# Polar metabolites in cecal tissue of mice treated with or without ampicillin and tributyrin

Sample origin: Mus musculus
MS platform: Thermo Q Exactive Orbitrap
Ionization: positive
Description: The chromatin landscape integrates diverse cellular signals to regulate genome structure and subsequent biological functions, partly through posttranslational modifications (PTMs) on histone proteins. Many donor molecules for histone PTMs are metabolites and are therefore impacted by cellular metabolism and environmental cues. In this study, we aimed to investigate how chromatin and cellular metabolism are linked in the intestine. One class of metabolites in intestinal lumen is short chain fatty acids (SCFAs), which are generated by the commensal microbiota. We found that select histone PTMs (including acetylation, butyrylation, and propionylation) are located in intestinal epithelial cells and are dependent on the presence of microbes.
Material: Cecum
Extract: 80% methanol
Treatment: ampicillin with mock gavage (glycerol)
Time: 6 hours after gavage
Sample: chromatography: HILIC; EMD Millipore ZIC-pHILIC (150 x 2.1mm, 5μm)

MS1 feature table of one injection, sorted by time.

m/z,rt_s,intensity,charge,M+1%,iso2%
137.065,756,5.0e4,-,-,-
188.092,758,2.3e5,-,-,-
81.045,758,8.3e4,-,-,-
96.044,758,7.0e4,-,-,-
128.953,759,1.5e5,-,-,-
244.191,759,1.1e5,-,-,-
155.010,759,1.1e5,-,-,-
118.122,759,8.9e4,-,-,-
162.076,759,8.5e4,-,-,-
277.199,759,8.5e4,-,-,-
160.097,759,6.7e4,-,-,-
207.159,759,6.5e4,-,-,-
256.165,759,6.2e4,-,-,-
166.107,759,4.7e4,-,-,-
123.055,761,5.8e5,-,-,-
79.021,761,2.1e5,-,-,-
279.047,761,1.5e5,-,-,-
233.107,761,1.4e5,-,-,-
100.039,761,1.4e5,-,-,-
315.158,761,1.1e5,-,-,-
90.976,761,9.6e4,-,-,-
236.149,761,9.3e4,-,-,-
160.901,761,9.2e4,-,-,-
345.188,761,8.7e4,-,-,-
305.084,761,8.5e4,-,-,-
422.106,761,6.3e4,-,-,-
218.113,761,5.8e4,-,-,-
133.105,761,5.6e4,-,-,-
102.066,761,5.3e4,-,-,-
238.074,761,4.8e4,-,-,-
175.091,763,6.5e4,-,-,-
209.069,763,4.8e4,-,-,-
263.074,765,2.7e5,-,-,-
206.102,765,1.7e5,-,-,-
220.118,765,1.0e5,-,-,-
228.196,765,1.0e5,-,-,-
298.097,765,7.8e4,-,-,-
203.139,765,7.7e4,-,-,-
277.095,765,5.1e4,-,-,-
156.077,765,4.8e4,-,-,-
216.066,765,4.7e4,-,-,-
269.107,765,4.4e4,-,-,-
538.175,766,2.3e5,1,22,5
554.148,766,1.3e5,1,23,11
244.129,767,4.9e5,1,12,-
147.076,767,4.6e5,1,5,-
172.133,767,4.0e5,1,10,-
229.118,767,2.3e5,1,12,-
114.055,767,1.4e5,-,-,-
158.117,767,9.3e4,-,-,-
180.086,767,7.5e4,-,-,-
321.058,767,7.4e4,-,-,-
338.341,767,7.3e4,-,-,-
203.052,767,7.1e4,-,-,-
158.154,767,7.1e4,-,-,-
88.050,767,7.0e4,-,-,-
172.097,767,6.5e4,-,-,-
118.097,767,5.3e4,-,-,-
192.050,767,4.9e4,-,-,-
406.132,767,4.7e4,-,-,-
149.023,767,4.5e4,-,-,-
74.071,769,2.8e5,-,-,-
138.599,769,1.0e5,-,-,-
95.060,769,9.6e4,-,-,-
100.050,769,7.8e4,-,-,-
159.076,769,5.7e4,-,-,-
358.106,769,5.6e4,-,-,-
218.102,769,5.6e4,-,-,-
247.140,771,4.6e5,-,-,-
148.097,771,2.9e5,-,-,-
203.103,771,1.5e5,-,-,-
126.055,771,6.9e4,-,-,-
124.059,771,5.5e4,-,-,-
487.280,771,1.2e5,1,20,-
596.217,771,5.8e4,1,29,-
444.141,771,5.7e4,-,-,-
445.164,771,4.6e4,-,-,-
385.128,773,3.0e5,-,-,-
89.079,773,1.1e5,-,-,-
109.101,773,7.4e4,-,-,-
491.180,773,6.3e5,1,18,3
663.236,773,5.1e4,-,-,-
166.053,775,5.6e5,-,-,-
124.999,775,3.8e5,-,-,-
336.087,775,2.0e5,-,-,-
469.198,775,5.1e5,1,18,-
507.154,775,3.6e5,1,19,12
474.164,775,7.9e4,1,20,-
701.244,775,5.9e4,-,-,-
533.295,775,5.1e4,-,-,-
486.221,775,4.3e4,-,-,-
88.112,777,5.5e5,-,-,-
102.128,777,3.2e5,-,-,-
87.079,777,3.0e5,-,-,-
361.087,777,3.0e5,-,-,-
748.282,777,3.6e5,1,28,8
446.159,777,1.0e5,-,-,-
840.290,777,8.9e4,1,32,17
440.061,777,8.0e4,1,23,-
764.256,777,7.8e4,-,-,-
